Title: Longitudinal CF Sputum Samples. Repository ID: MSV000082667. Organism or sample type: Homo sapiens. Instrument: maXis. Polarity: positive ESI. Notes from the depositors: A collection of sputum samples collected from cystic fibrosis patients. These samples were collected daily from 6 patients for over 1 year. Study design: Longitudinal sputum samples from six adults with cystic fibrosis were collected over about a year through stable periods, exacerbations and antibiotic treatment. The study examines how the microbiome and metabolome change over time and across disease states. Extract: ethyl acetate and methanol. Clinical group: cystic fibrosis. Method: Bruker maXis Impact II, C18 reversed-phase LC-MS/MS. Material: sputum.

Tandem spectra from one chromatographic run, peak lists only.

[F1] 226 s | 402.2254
mz <- c(70.060, 86.091, 113.068, 120.077, 173.127, 185.102, 203.101, 237.133, 254.161, 373.236)
RelativeIntensity <- c(24, 62, 17, 23, 100, 35, 30, 23, 51, 20)

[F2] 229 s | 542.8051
mz <- c(70.059, 84.076, 86.092, 120.078, 129.099, 169.096, 183.149, 199.180, 203.101, 231.098)
RelativeIntensity <- c(30, 18, 100, 23, 33, 17, 27, 39, 47, 43)

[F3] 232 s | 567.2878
mz <- c(70.059, 86.091, 103.050, 110.067, 120.078, 121.080, 136.073, 215.139, 244.093, 283.144)
RelativeIntensity <- c(15, 9, 7, 51, 100, 12, 61, 37, 6, 14)

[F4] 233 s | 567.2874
mz <- c(70.060, 86.090, 110.066, 120.077, 121.081, 136.073, 215.138, 267.110, 283.143, 284.153)
RelativeIntensity <- c(26, 19, 52, 100, 15, 60, 37, 10, 13, 9)

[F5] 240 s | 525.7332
mz <- c(84.076, 86.091, 104.049, 129.098, 130.062, 159.090, 169.074, 170.058, 260.198, 273.132)
RelativeIntensity <- c(26, 34, 37, 100, 56, 68, 33, 27, 21, 26)

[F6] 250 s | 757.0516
mz <- c(70.059, 72.076, 86.090, 129.099, 136.072, 185.164, 237.132, 385.252, 532.324, 533.325)
RelativeIntensity <- c(12, 17, 16, 24, 14, 37, 24, 13, 100, 26)

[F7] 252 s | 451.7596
mz <- c(70.060, 86.092, 173.126, 185.101, 195.113, 237.134, 254.160, 302.170, 373.234, 401.228)
RelativeIntensity <- c(21, 42, 100, 33, 13, 33, 57, 15, 18, 15)

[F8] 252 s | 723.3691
mz <- c(72.075, 86.091, 129.101, 136.073, 145.057, 155.080, 185.163, 213.159, 368.161, 386.165)
RelativeIntensity <- c(22, 52, 21, 36, 22, 21, 100, 49, 24, 30)

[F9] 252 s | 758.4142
mz <- c(70.059, 86.092, 171.109, 173.090, 187.106, 188.109, 201.085, 288.158, 357.137, 532.330)
RelativeIntensity <- c(5, 11, 4, 8, 100, 15, 14, 14, 6, 6)

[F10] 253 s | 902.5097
mz <- c(237.137, 254.163, 384.201, 426.284, 685.370, 803.440, 805.447, 902.508)
RelativeIntensity <- c(8, 5, 17, 5, 5, 7, 6, 100)

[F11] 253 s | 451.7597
mz <- c(70.060, 86.092, 173.127, 185.101, 195.112, 237.135, 254.161, 302.171, 373.234, 401.228)
RelativeIntensity <- c(20, 46, 100, 23, 12, 25, 56, 14, 14, 13)

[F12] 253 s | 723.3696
mz <- c(86.092, 136.073, 185.163, 186.166, 213.158, 233.094, 368.155, 386.166, 517.211, 629.333)
RelativeIntensity <- c(60, 33, 100, 19, 34, 19, 19, 18, 18, 19)

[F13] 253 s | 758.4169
mz <- c(70.060, 86.091, 173.090, 187.106, 188.110, 199.110, 201.085, 288.120, 288.159, 589.285)
RelativeIntensity <- c(9, 12, 5, 100, 9, 5, 8, 5, 15, 6)

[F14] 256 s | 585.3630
mz <- c(86.091, 129.099, 136.075, 143.112, 173.126, 201.124, 215.138, 258.144, 259.148, 343.234)
RelativeIntensity <- c(21, 8, 11, 10, 37, 39, 100, 65, 9, 13)

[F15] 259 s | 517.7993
mz <- c(84.040, 84.076, 86.091, 102.050, 120.077, 129.099, 173.126, 201.086, 201.122, 228.169)
RelativeIntensity <- c(33, 27, 29, 45, 100, 47, 91, 55, 46, 15)

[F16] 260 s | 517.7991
mz <- c(84.040, 84.076, 86.092, 102.050, 120.077, 129.099, 173.126, 201.086, 201.122, 370.246)
RelativeIntensity <- c(29, 18, 28, 29, 100, 46, 70, 32, 26, 13)

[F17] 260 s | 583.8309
mz <- c(86.092, 101.067, 129.099, 183.075, 200.101, 212.102, 297.158, 325.186, 453.249, 526.301)
RelativeIntensity <- c(48, 32, 59, 29, 32, 100, 30, 46, 32, 27)

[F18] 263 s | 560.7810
mz <- c(86.092, 101.066, 136.071, 213.086, 223.107, 251.101, 270.109, 287.137, 380.147, 398.167)
RelativeIntensity <- c(20, 11, 18, 21, 100, 41, 23, 32, 25, 21)

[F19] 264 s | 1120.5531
mz <- c(251.102, 380.144, 398.170, 399.172, 497.236, 628.331, 629.333, 741.411, 989.457, 1120.550)
RelativeIntensity <- c(12, 25, 28, 10, 36, 100, 21, 11, 11, 20)

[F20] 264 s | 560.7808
mz <- c(72.076, 84.040, 86.091, 213.086, 223.106, 251.103, 270.109, 287.135, 380.149, 398.168)
RelativeIntensity <- c(18, 16, 21, 19, 100, 28, 21, 27, 23, 18)

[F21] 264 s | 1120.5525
mz <- c(223.107, 251.102, 380.145, 398.168, 493.235, 497.235, 628.330, 629.331, 741.414, 1120.552)
RelativeIntensity <- c(10, 15, 32, 30, 12, 27, 100, 26, 10, 13)

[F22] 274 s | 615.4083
mz <- c(84.077, 86.092, 129.099, 147.109, 225.122, 242.188, 243.133, 260.199, 356.221, 615.411)
RelativeIntensity <- c(16, 100, 90, 13, 57, 24, 60, 28, 12, 26)

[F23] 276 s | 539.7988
mz <- c(72.076, 86.091, 118.085, 129.099, 169.060, 184.107, 212.103, 297.156, 325.153, 325.188)
RelativeIntensity <- c(29, 36, 21, 48, 18, 22, 96, 100, 45, 43)

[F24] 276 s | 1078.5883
mz <- c(212.098, 297.154, 325.151, 325.187, 438.235, 453.246, 524.288, 641.360, 642.374, 762.419)
RelativeIntensity <- c(31, 23, 45, 57, 47, 35, 44, 100, 22, 43)

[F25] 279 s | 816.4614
mz <- c(86.092, 159.089, 255.150, 272.176, 297.157, 300.169, 315.167, 428.251, 483.236, 586.336)
RelativeIntensity <- c(22, 25, 17, 100, 30, 27, 52, 19, 18, 20)

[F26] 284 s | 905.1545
mz <- c(86.091, 147.073, 201.087, 217.081, 234.109, 238.117, 256.129, 369.214, 430.230, 701.347)
RelativeIntensity <- c(49, 69, 35, 35, 100, 32, 50, 45, 39, 37)

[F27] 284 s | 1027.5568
mz <- c(173.124, 212.138, 237.134, 351.174, 384.204, 678.388, 1027.560)
RelativeIntensity <- c(6, 5, 6, 5, 6, 8, 100)

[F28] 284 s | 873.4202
mz <- c(231.061, 273.071, 388.099, 389.102, 473.186, 501.184, 502.187, 572.220, 573.228, 643.256)
RelativeIntensity <- c(23, 25, 100, 18, 42, 55, 19, 84, 19, 17)

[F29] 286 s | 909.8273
mz <- c(86.092, 129.100, 147.074, 159.089, 217.083, 234.108, 238.118, 256.131, 430.230, 715.361)
RelativeIntensity <- c(31, 30, 38, 22, 30, 100, 23, 23, 40, 22)

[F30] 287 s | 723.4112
mz <- c(72.075, 84.076, 86.091, 101.067, 120.077, 129.098, 187.142, 212.101, 325.189, 386.177)
RelativeIntensity <- c(25, 28, 100, 29, 23, 40, 59, 54, 31, 21)

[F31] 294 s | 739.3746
mz <- c(70.059, 72.075, 136.073, 181.060, 217.082, 226.118, 245.076, 281.150, 313.150, 323.173)
RelativeIntensity <- c(29, 12, 100, 14, 42, 21, 16, 27, 17, 11)

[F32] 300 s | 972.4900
mz <- c(86.091, 388.100, 473.188, 501.183, 502.189, 547.289, 572.221, 573.225, 643.255, 644.259)
RelativeIntensity <- c(23, 68, 39, 76, 20, 39, 100, 28, 67, 18)

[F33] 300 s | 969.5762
mz <- c(216.097, 388.098, 473.188, 501.181, 502.190, 547.291, 572.221, 573.222, 643.255, 644.266)
RelativeIntensity <- c(24, 35, 34, 62, 23, 21, 100, 21, 47, 13)

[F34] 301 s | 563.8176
mz <- c(86.092, 173.127, 185.102, 197.128, 225.121, 237.135, 254.161, 302.171, 373.238, 401.228)
RelativeIntensity <- c(100, 27, 32, 54, 35, 48, 78, 31, 29, 27)

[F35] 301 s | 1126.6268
mz <- c(212.137, 237.135, 302.176, 356.204, 384.202, 679.400, 685.365, 1126.622)
RelativeIntensity <- c(2, 2, 2, 3, 2, 2, 3, 100)

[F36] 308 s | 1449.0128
mz <- c(438.228, 535.293, 536.295, 614.331, 615.336, 632.340, 729.396, 730.399, 731.394, 876.467)
RelativeIntensity <- c(7, 13, 7, 16, 10, 26, 100, 37, 11, 10)

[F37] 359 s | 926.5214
mz <- c(565.973, 677.972, 789.990, 922.011, 923.012, 924.014)
RelativeIntensity <- c(7, 10, 12, 100, 54, 8)

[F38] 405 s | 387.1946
mz <- c(83.043, 101.055, 109.099, 175.014, 176.022, 227.045, 231.077, 275.070, 331.131, 332.135)
RelativeIntensity <- c(6, 7, 5, 100, 6, 14, 20, 28, 67, 10)

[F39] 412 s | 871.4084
mz <- c(123.039, 327.144, 437.197, 438.199, 453.172, 454.169, 455.165, 455.217, 457.203, 459.220)
RelativeIntensity <- c(8, 8, 100, 38, 32, 16, 8, 8, 8, 7)

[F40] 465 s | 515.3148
mz <- c(86.090, 104.102, 146.979, 184.069, 240.099, 313.274, 459.249, 460.252, 478.330)
RelativeIntensity <- c(13, 53, 27, 4, 5, 30, 100, 11, 8)

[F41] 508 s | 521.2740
mz <- c(86.091, 104.103, 124.996, 184.072, 185.073, 341.305, 506.363)
RelativeIntensity <- c(6, 30, 8, 100, 5, 8, 5)

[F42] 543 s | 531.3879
mz <- c(114.061, 123.037, 137.054, 181.086, 195.095, 531.390)
RelativeIntensity <- c(5, 10, 8, 6, 7, 100)

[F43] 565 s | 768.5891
mz <- c(123.038, 137.055, 181.081, 184.071, 195.101, 253.108, 267.115, 309.170, 353.149, 369.240)
RelativeIntensity <- c(11, 10, 6, 100, 4, 5, 4, 4, 5, 4)

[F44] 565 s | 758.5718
mz <- c(123.038, 137.054, 167.031, 181.083, 184.072, 185.075, 209.081, 265.142, 369.196)
RelativeIntensity <- c(15, 6, 5, 4, 100, 10, 5, 5, 5)

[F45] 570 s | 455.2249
mz <- c(95.082, 97.064, 121.099, 123.040, 137.057, 197.074, 223.092, 235.095, 455.225)
RelativeIntensity <- c(66, 43, 57, 100, 55, 41, 49, 51, 47)

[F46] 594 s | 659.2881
mz <- c(123.037, 181.083, 183.062, 195.099, 255.118, 268.126, 391.172, 582.251, 583.250, 659.289)
RelativeIntensity <- c(4, 2, 2, 2, 2, 2, 3, 2, 6, 100)

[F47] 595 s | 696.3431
mz <- c(123.038, 337.027, 393.088, 525.179, 581.246, 582.245, 637.305, 638.315, 659.288, 660.291)
RelativeIntensity <- c(7, 8, 16, 15, 48, 21, 27, 7, 100, 34)

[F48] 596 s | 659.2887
mz <- c(99.042, 121.057, 123.039, 123.074, 181.085, 183.060, 184.071, 223.089, 255.120, 659.286)
RelativeIntensity <- c(4, 4, 9, 5, 10, 6, 5, 5, 5, 100)

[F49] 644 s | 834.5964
mz <- c(184.072, 224.236, 236.237, 237.239, 254.247, 264.270, 265.272, 282.282, 474.468, 492.477)
RelativeIntensity <- c(82, 11, 100, 19, 13, 64, 19, 16, 15, 27)

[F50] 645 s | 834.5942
mz <- c(123.037, 184.072, 236.236, 237.241, 254.248, 264.268, 265.273, 462.470, 492.478, 493.486)
RelativeIntensity <- c(17, 86, 100, 23, 33, 69, 14, 13, 47, 16)

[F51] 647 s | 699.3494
mz <- c(123.038, 124.996, 137.054, 184.071, 207.096, 237.111, 267.122, 295.117, 337.283, 341.155)
RelativeIntensity <- c(19, 10, 13, 100, 8, 8, 7, 8, 6, 8)

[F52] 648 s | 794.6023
mz <- c(86.091, 123.039, 137.056, 177.086, 184.072, 185.078, 605.549, 606.555)
RelativeIntensity <- c(5, 6, 6, 4, 100, 5, 14, 12)

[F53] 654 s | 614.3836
mz <- c(123.038, 138.052, 168.064, 181.080, 204.084, 237.110, 252.270, 264.270, 265.272, 282.277)
RelativeIntensity <- c(27, 85, 22, 13, 12, 14, 18, 100, 18, 17)

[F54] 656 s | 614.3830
mz <- c(123.039, 137.054, 138.051, 144.064, 168.062, 181.081, 252.269, 264.269, 265.273, 282.281)
RelativeIntensity <- c(26, 18, 76, 23, 16, 19, 16, 100, 16, 21)

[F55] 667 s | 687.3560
mz <- c(643.294, 644.297, 645.301)
RelativeIntensity <- c(100, 42, 12)

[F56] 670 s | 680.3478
mz <- c(137.054, 183.060, 184.071, 193.081, 197.077, 279.118, 453.123, 509.197, 643.294, 644.295)
RelativeIntensity <- c(13, 9, 21, 10, 9, 10, 17, 12, 100, 24)

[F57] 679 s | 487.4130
mz <- c(107.079, 109.098, 121.059, 123.037, 123.076, 155.064, 209.080, 211.092, 485.399, 487.413)
RelativeIntensity <- c(5, 5, 8, 20, 6, 5, 5, 5, 19, 100)

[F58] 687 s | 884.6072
mz <- c(123.038, 137.056, 184.071, 197.076, 237.115, 269.136, 365.102, 481.251, 722.549, 884.607)
RelativeIntensity <- c(2, 1, 2, 1, 1, 1, 1, 1, 1, 100)

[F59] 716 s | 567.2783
mz <- c(121.058, 123.037, 193.081, 237.105, 279.124, 282.278, 283.281, 299.302, 310.310, 311.313)
RelativeIntensity <- c(17, 23, 14, 15, 14, 100, 17, 13, 69, 25)

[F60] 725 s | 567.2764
mz <- c(123.037, 193.083, 265.103, 279.118, 282.279, 295.149, 309.325, 310.311, 311.316, 327.336)
RelativeIntensity <- c(29, 17, 16, 15, 100, 14, 14, 82, 25, 18)

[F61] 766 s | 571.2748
mz <- c(123.038, 137.053, 181.083, 193.082, 195.097, 197.077, 209.076, 237.111, 253.104, 255.121)
RelativeIntensity <- c(100, 33, 52, 42, 38, 34, 44, 40, 37, 42)

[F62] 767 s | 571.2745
mz <- c(123.038, 137.055, 181.081, 193.080, 197.075, 237.110, 251.126, 267.120, 329.160, 569.493)
RelativeIntensity <- c(100, 35, 74, 51, 39, 41, 47, 42, 47, 40)

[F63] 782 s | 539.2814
mz <- c(123.039, 137.055, 181.082, 195.099, 209.077, 252.269, 264.269, 265.274, 282.282, 293.134)
RelativeIntensity <- c(21, 11, 9, 14, 9, 13, 100, 22, 14, 10)

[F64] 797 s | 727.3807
mz <- c(123.038, 137.054, 181.082, 183.061, 184.071, 195.098, 209.077, 223.094, 237.110, 255.119)
RelativeIntensity <- c(100, 37, 42, 22, 27, 24, 31, 21, 30, 32)

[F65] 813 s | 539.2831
mz <- c(123.039, 179.068, 181.083, 223.090, 279.122, 281.297, 282.280, 283.283, 293.135, 299.308)
RelativeIntensity <- c(11, 4, 5, 5, 5, 13, 100, 22, 6, 16)

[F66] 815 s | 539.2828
mz <- c(123.038, 137.055, 181.080, 237.109, 281.294, 282.279, 283.285, 293.139, 295.150, 299.304)
RelativeIntensity <- c(9, 7, 6, 8, 10, 100, 11, 6, 6, 12)

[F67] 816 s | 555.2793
mz <- c(123.038, 137.055, 181.081, 193.081, 197.079, 209.077, 221.115, 237.110, 251.124, 295.151)
RelativeIntensity <- c(100, 53, 50, 43, 40, 45, 38, 71, 51, 46)

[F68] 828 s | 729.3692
mz <- c(123.038, 184.074, 209.083, 211.095, 255.119, 367.174, 369.189, 685.439, 686.442, 727.635)
RelativeIntensity <- c(45, 13, 14, 12, 19, 17, 14, 100, 59, 17)

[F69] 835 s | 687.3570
mz <- c(123.038, 137.055, 181.081, 193.082, 209.077, 253.107, 255.119, 329.156, 385.186, 685.435)
RelativeIntensity <- c(40, 24, 17, 18, 17, 18, 20, 40, 20, 100)
